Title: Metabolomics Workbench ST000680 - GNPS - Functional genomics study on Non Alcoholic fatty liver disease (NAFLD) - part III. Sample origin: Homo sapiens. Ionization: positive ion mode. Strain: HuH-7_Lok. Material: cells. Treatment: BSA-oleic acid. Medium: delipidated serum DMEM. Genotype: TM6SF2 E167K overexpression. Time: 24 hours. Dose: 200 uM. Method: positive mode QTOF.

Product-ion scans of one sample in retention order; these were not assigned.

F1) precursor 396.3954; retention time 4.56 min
59.063 / 100
396.395 / 98
118.122 / 14
340.305 / 11
361.269 / 7
88.114 / 5

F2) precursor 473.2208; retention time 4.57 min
417.159 / 100
473.220 / 53
361.093 / 12
147.020 / 10
305.034 / 4
165.031 / 4
229.001 / 3
361.193 / 3
147.116 / 3
210.991 / 3

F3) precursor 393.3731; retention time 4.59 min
149.023 / 100
150.026 / 96
151.028 / 61
280.162 / 22
281.167 / 17
168.037 / 16
167.034 / 13
169.035 / 12
109.105 / 6
263.161 / 5
121.029 / 5
113.134 / 4
71.085 / 4
57.071 / 4
262.155 / 3
72.089 / 3
309.195 / 3
288.917 / 2

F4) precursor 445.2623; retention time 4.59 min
427.246 / 100
427.267 / 48
247.073 / 28
164.981 / 21
178.999 / 21
428.377 / 19
428.393 / 17
427.368 / 17
167.068 / 11
59.063 / 10
429.084 / 9
410.364 / 6
101.055 / 6
59.070 / 5
428.355 / 4
338.918 / 4
179.006 / 3

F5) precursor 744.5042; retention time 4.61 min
184.071 / 100
603.533 / 47
629.580 / 45
643.307 / 36
603.496 / 28
726.517 / 26
643.277 / 24
561.433 / 22
726.476 / 15
603.566 / 14
629.514 / 10
341.309 / 7
309.245 / 7
95.089 / 6

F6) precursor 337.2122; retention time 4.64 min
59.064 / 100
337.211 / 70
279.088 / 6
254.149 / 3
201.035 / 2

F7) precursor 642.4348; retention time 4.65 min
625.319 / 100
625.406 / 13
513.197 / 13
512.187 / 10
569.267 / 9
642.440 / 8
624.316 / 3
457.126 / 3
505.362 / 3
273.211 / 3
511.189 / 2
119.084 / 2
467.372 / 2
338.189 / 2
456.131 / 2

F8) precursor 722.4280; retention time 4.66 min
722.426 / 100
621.310 / 50
102.128 / 25
509.185 / 3
565.244 / 2
101.108 / 1
184.073 / 1

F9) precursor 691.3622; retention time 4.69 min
691.363 / 100
71.062 / 14
413.267 / 10
184.071 / 2
301.145 / 2
413.299 / 1
301.127 / 1
661.380 / 1
631.316 / 1
593.497 / 1

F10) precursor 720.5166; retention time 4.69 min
720.516 / 100
184.072 / 20
621.308 / 7
100.112 / 5
605.551 / 2
660.269 / 1
367.106 / 1
703.444 / 1
99.093 / 1
83.085 / 1
718.090 / 1
702.567 / 1
579.524 / 1
185.078 / 1

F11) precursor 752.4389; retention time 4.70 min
752.435 / 100
132.138 / 46
184.074 / 11
185.074 / 2
132.115 / 2
734.545 / 2
478.332 / 1
621.305 / 1
86.099 / 1
621.334 / 1
735.366 / 1

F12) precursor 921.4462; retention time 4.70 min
643.291 / 100
921.444 / 57
301.141 / 15
